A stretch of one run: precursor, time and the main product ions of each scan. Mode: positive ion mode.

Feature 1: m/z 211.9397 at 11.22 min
84.958 91
105.032 650
106.035 102
125.978 81
147.940 70
149.055 585
160.947 86
163.072 78
168.946 67
169.924 70
170.916 121
180.001 56
187.934 102
188.927 491
189.940 56
193.929 376
195.133 70
205.982 56
206.932 59
206.948 70
210.156 89
211.942 999

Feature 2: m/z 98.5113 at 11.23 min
77.000 63
77.998 58
85.976 45
87.003 999
88.007 51
89.085 36
90.946 236
96.009 751
97.010 261

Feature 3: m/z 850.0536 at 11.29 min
111.040 30
163.083 31
246.921 44
319.940 38
411.954 38
431.945 39
451.971 37
473.722 31
563.973 72
648.689 30
675.977 148
676.957 35
695.896 31
714.514 31
716.680 31
756.575 47
808.001 999
809.002 113
810.009 39
850.043 226

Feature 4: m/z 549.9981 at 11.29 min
102.936 66
105.044 61
115.959 227
116.960 101
133.968 123
134.969 113
184.950 59
250.914 88
259.932 74
337.097 61
473.499 67
476.735 74
498.745 76
502.749 61
526.001 74
526.900 101
526.989 999
527.492 438
528.000 74
537.993 101
538.492 69
545.950 69

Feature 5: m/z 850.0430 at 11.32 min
149.056 46
175.995 35
268.925 39
328.964 37
339.940 35
357.944 51
431.946 75
432.945 42
451.954 49
543.963 54
548.691 41
552.188 49
583.966 49
669.880 62
675.984 101
693.980 72
757.928 43
786.550 38
807.995 999
809.003 175
810.011 62
850.046 419

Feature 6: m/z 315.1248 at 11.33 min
105.034 149
149.058 999
150.062 143

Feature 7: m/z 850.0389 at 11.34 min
248.913 48
337.957 39
389.937 32
431.953 52
472.748 37
635.957 31
675.979 106
707.942 31
807.998 999
808.940 53
809.007 270
810.001 60
850.041 333

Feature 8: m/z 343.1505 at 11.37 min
105.032 287
163.075 999
164.078 190
178.915 45
296.894 33
297.890 37
300.885 66
303.851 36
304.220 36
306.842 41
314.060 35
315.367 64
317.925 37
318.874 45
319.886 38
343.150 32

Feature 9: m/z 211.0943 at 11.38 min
105.032 462
107.072 98
124.120 92
138.989 46
143.988 46
149.058 999
150.056 72
162.902 63
170.915 178
175.102 66
176.951 72
179.004 60
182.894 57
182.916 106
188.924 201
192.137 60
192.909 60
204.970 72
205.920 77

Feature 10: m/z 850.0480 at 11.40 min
115.081 31
149.058 36
163.063 33
236.960 45
247.935 38
248.913 34
319.930 47
340.937 56
440.989 42
563.963 87
583.979 35
591.183 44
641.561 37
645.635 37
655.975 47
675.986 134
697.144 33
808.000 999
809.003 202
811.765 37
843.379 45
850.042 143

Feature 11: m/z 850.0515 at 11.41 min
177.982 37
185.948 46
232.915 52
233.976 37
243.937 51
245.937 37
249.894 37
299.923 52
301.988 36
319.925 49
348.972 41
359.944 33
365.995 37
533.954 32
543.952 51
552.018 40
563.964 52
675.977 117
792.934 52
808.000 999
808.998 115
850.048 277

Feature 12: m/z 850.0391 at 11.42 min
149.054 39
246.926 80
266.928 44
271.931 41
304.978 48
317.938 52
319.933 46
337.098 41
431.948 123
563.987 51
566.688 45
583.958 41
655.988 44
657.759 48
675.983 134
685.960 52
693.997 56
707.980 49
807.864 54
808.002 999
809.009 89
850.051 378

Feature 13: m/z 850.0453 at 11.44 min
177.983 45
191.103 37
247.936 37
328.965 62
337.095 37
431.940 61
451.959 97
454.908 41
523.954 44
540.728 58
543.968 40
563.954 72
572.771 43
593.667 38
675.974 48
706.418 48
749.356 37
764.609 40
808.001 999
809.005 314
810.045 60
850.045 221

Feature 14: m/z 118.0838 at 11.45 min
74.950 82
76.932 49
98.985 41
118.086 999

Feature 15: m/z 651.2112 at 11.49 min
268.084 66
270.836 56
285.034 54
296.865 61
337.105 999
338.102 167
339.122 54
350.783 71
439.706 52
443.743 79
483.750 64
484.783 76
515.223 76
561.202 61
568.755 61
583.436 69
588.372 56
590.970 83
618.015 103
622.660 66
624.589 61
628.728 66

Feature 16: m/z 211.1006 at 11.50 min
105.031 370
121.062 56
135.122 74
136.924 43
137.096 53
149.060 999
150.065 53
170.917 56
179.061 71
179.972 51
180.906 74
186.919 48
189.034 53
193.927 226
206.931 61

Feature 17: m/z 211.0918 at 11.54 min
85.099 55
105.032 350
106.033 61
143.978 40
143.994 34
149.059 999
150.063 220
158.957 40
170.908 62
175.102 47
180.900 35
181.811 52
186.953 57
188.925 91
191.944 47
195.121 87
196.999 34
204.929 35
206.934 42
211.093 47

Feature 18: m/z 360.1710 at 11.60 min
77.038 53
105.032 308
106.037 60
115.955 74
129.018 96
163.074 999
164.080 213
165.072 53
262.894 45
270.845 38
273.080 48
274.885 38
278.857 45
285.889 43
300.915 43
312.825 41
314.875 186
325.823 81
343.923 62
352.812 43
355.875 50
357.831 48

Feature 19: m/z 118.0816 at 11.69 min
112.957 55
118.085 999

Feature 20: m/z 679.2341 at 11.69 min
149.060 52
262.994 60
315.899 52
318.848 47
334.066 65
337.102 309
337.137 101
338.103 44
365.135 999
365.980 83
366.134 182
372.856 70
381.214 49
406.841 47
422.159 83
460.783 52
523.835 60
573.054 49
608.364 75
621.062 44
621.193 86
648.650 54

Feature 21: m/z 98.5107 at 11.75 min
79.000 166
87.003 999
90.946 200
96.007 107

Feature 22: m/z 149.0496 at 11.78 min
85.941 42
95.049 60
104.007 44
105.032 999
115.005 44
126.968 88
140.955 42

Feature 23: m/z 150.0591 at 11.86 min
77.037 96
105.032 999
106.036 249
126.977 115
132.003 77
146.026 96
150.061 717

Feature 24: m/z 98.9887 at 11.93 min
87.004 999
96.007 908

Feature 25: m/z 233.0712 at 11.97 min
84.025 472
99.985 436
105.033 945
135.922 363
145.998 617
167.935 381
168.994 327
171.948 363
173.929 381
186.927 327
190.903 454
197.004 291
204.943 400
209.059 999
209.942 345
210.935 763
211.960 418
215.020 472
217.106 509
219.916 635
223.044 418

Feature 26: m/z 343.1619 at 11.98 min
105.033 171
106.039 40
163.074 999
164.079 200
282.865 58
305.860 37
310.896 35
319.992 36

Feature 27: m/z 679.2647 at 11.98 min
197.010 69
215.018 97
257.935 62
337.100 557
338.116 69
363.450 69
365.135 999
366.129 200
366.186 90
422.787 76
495.485 90
496.985 86
505.110 62
522.755 69
558.019 73
596.859 69
597.608 111
601.062 73
601.924 83
603.956 80
604.604 62
639.997 183

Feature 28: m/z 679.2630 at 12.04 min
99.055 86
105.030 57
164.077 73
224.906 101
274.156 91
312.063 62
325.846 65
337.101 695
338.108 193
362.192 57
365.132 999
366.138 164
374.805 70
376.830 60
399.117 94
438.810 57
451.798 88
460.860 62
484.731 70
522.197 75
580.720 62
656.928 62

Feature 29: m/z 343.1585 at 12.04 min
105.031 256
163.075 999
164.079 130
206.934 31
295.861 35
309.846 31
321.000 33

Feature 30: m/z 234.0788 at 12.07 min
95.078 245
100.991 272
105.034 456
106.036 149
168.916 202
178.920 193
179.005 175
181.950 210
191.953 324
193.932 237
193.968 272
194.065 175
209.932 263
209.954 140
211.940 999
213.981 184
221.989 289

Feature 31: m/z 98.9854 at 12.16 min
87.003 232
96.009 135
98.983 999

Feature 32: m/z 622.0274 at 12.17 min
105.033 212
123.006 87
139.008 84
203.964 125
204.977 100
229.077 115
268.923 81
289.943 112
328.954 100
349.969 91
365.140 115
455.990 84
475.996 125
484.854 153
512.533 81
534.981 112
539.964 122
540.012 112
551.887 100
560.677 100
583.068 97
622.022 999

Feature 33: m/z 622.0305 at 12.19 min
211.902 85
212.908 63
253.983 66
275.085 97
290.901 163
311.944 63
329.961 100
331.960 94
365.124 69
393.974 185
400.847 78
433.945 110
477.988 138
484.728 81
492.856 72
525.043 116
540.009 179
548.464 75
566.738 69
579.982 132
585.695 69
622.029 999

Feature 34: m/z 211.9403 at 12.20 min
84.955 41
89.057 43
105.030 634
149.058 999
150.063 325
150.974 45
165.949 34
169.903 41
182.915 34
188.920 41
201.929 34
211.939 109

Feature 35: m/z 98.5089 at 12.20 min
82.997 176
87.003 999
96.007 335

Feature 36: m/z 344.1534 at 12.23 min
105.032 388
106.035 50
150.048 44
163.075 999
164.079 274
174.884 40
239.075 42
305.831 42
318.885 40
322.878 32
330.862 64

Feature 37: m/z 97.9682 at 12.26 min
80.974 198
86.007 333
87.006 375
96.008 999

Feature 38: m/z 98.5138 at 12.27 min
77.997 109
81.998 94
86.006 140
87.004 721
90.946 101
96.008 999

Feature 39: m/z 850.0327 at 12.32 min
83.020 41
149.065 52
211.919 43
245.930 43
319.955 40
320.928 111
337.941 74
360.743 52
362.932 40
409.007 54
523.961 51
542.729 52
564.926 46
601.617 40
675.982 146
693.982 90
698.766 49
807.997 999
808.654 49
809.003 120
826.960 41
850.029 293

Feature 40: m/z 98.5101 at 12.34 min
86.005 300
87.003 999
90.946 212
96.009 749
97.009 612

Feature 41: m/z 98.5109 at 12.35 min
77.999 78
85.890 52
86.987 94
87.005 342
88.948 52
89.940 65
90.946 153
95.007 91
96.008 999
97.008 189

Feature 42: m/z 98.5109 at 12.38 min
87.003 999
90.944 43
95.009 51
96.008 396
97.008 55

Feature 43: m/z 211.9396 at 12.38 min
95.050 49
98.982 51
105.032 682
108.910 57
125.983 64
149.058 999
150.065 152
165.015 57
170.913 44
174.987 54
176.080 46
188.925 44
192.932 49
201.926 59
205.927 64

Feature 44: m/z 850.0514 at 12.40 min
182.973 116
227.922 56
234.968 60
236.960 58
242.886 44
245.935 149
246.915 60
494.539 46
518.832 50
619.750 48
655.988 75
675.988 75
686.960 50
693.173 60
704.216 50
745.219 79
748.606 54
783.589 48
807.995 999
809.005 83
822.563 54
850.057 226

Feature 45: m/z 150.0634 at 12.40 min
89.055 104
105.032 911
121.038 113
121.956 100
122.020 209
126.970 109
130.167 96
133.058 71
135.020 79
140.947 159
150.063 999

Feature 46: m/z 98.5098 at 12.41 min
87.003 999
90.950 211
96.008 630

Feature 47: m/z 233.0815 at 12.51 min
100.992 88
105.027 88
117.031 175
156.983 129
161.910 160
170.908 247
179.001 154
188.927 160
193.007 103
197.009 88
200.058 139
205.014 113
209.064 999
209.947 82
214.862 103
215.025 144
218.040 211
218.060 196
220.130 134

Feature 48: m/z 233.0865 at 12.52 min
105.029 297
117.004 159
125.017 174
125.083 152
133.016 159
151.010 210
163.033 145
168.918 174
193.932 232
197.017 449
200.048 376
206.141 174
206.907 166
208.934 181
209.067 999
211.938 406
213.018 188
215.025 181
215.101 203
217.105 159
218.070 398
220.987 181

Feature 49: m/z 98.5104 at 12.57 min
78.000 256
80.974 180
86.921 123
87.002 999
96.007 980

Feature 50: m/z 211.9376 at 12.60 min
105.031 281
134.091 39
136.932 51
148.991 53
149.059 999
150.062 113
160.047 46
167.946 57
190.936 50
191.099 42
193.929 34
194.921 39
195.143 72
197.010 32
205.932 46
211.938 108

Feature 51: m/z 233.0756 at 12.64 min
105.034 396
106.038 569
146.972 431
164.987 396
170.938 603
193.927 310
197.007 810
209.060 999
210.914 414
214.057 775
215.023 741
217.104 327
218.073 482
228.947 362

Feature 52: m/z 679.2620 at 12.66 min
83.025 48
100.042 44
105.030 64
106.047 53
149.057 46
163.069 43
224.942 46
239.002 43
330.870 43
337.106 496
338.106 101
339.111 87
365.137 999
366.137 366
442.767 50
477.730 43
540.640 60
573.043 52
575.726 46
588.964 46
590.621 52
614.917 55

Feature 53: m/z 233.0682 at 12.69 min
95.048 342
105.033 999
116.997 368
154.991 434
179.000 223
188.921 329
190.965 223
197.016 355
203.089 355
211.064 460
211.942 276
215.020 736

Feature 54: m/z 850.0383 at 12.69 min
244.929 50
253.984 48
297.930 89
298.116 50
298.981 48
299.928 89
319.943 62
337.113 100
386.015 66
394.836 50
416.872 48
461.131 56
523.965 48
543.973 85
622.034 62
675.969 48
693.865 54
790.969 50
808.000 999
809.000 193
810.000 93
850.042 381

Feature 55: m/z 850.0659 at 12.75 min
228.915 59
231.982 71
245.942 98
248.916 83
254.973 61
299.902 69
368.977 56
411.882 71
451.953 73
480.715 69
532.791 66
563.970 88
597.967 93
675.982 120
693.963 66
723.693 59
764.081 76
807.896 83
807.938 88
807.992 999
809.006 225
825.958 59

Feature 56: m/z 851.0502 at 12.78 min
175.964 57
246.927 67
248.913 83
253.011 57
299.899 62
345.724 102
345.945 76
449.963 60
451.948 126
523.957 69
563.979 112
570.971 60
612.689 60
621.696 67
635.966 57
651.150 88
655.973 110
675.981 145
679.376 64
695.231 67
808.001 999
809.004 193

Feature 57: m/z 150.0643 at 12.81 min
80.993 78
89.059 93
105.032 999
106.022 63
106.040 179
110.010 104
113.965 97
114.084 138
122.016 119
132.003 89
140.951 75
146.029 82
150.061 511

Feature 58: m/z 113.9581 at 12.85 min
90.057 315
90.947 990
97.027 171
100.942 999
108.954 630
109.957 180

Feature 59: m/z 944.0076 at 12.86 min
83.017 522
210.131 500
365.022 568
410.925 477
438.796 500
500.814 477
507.492 545
546.943 454
588.723 522
622.498 545
624.700 590
647.747 500
677.698 477
684.782 454
706.573 999
707.705 568
786.900 636
798.650 590
801.541 500
839.353 863
857.977 658
941.111 590

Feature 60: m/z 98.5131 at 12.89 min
78.000 178
78.996 183
87.002 932
96.008 999

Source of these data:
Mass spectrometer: maXis
Run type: blank
Dataset: Danone fermentation study
Repository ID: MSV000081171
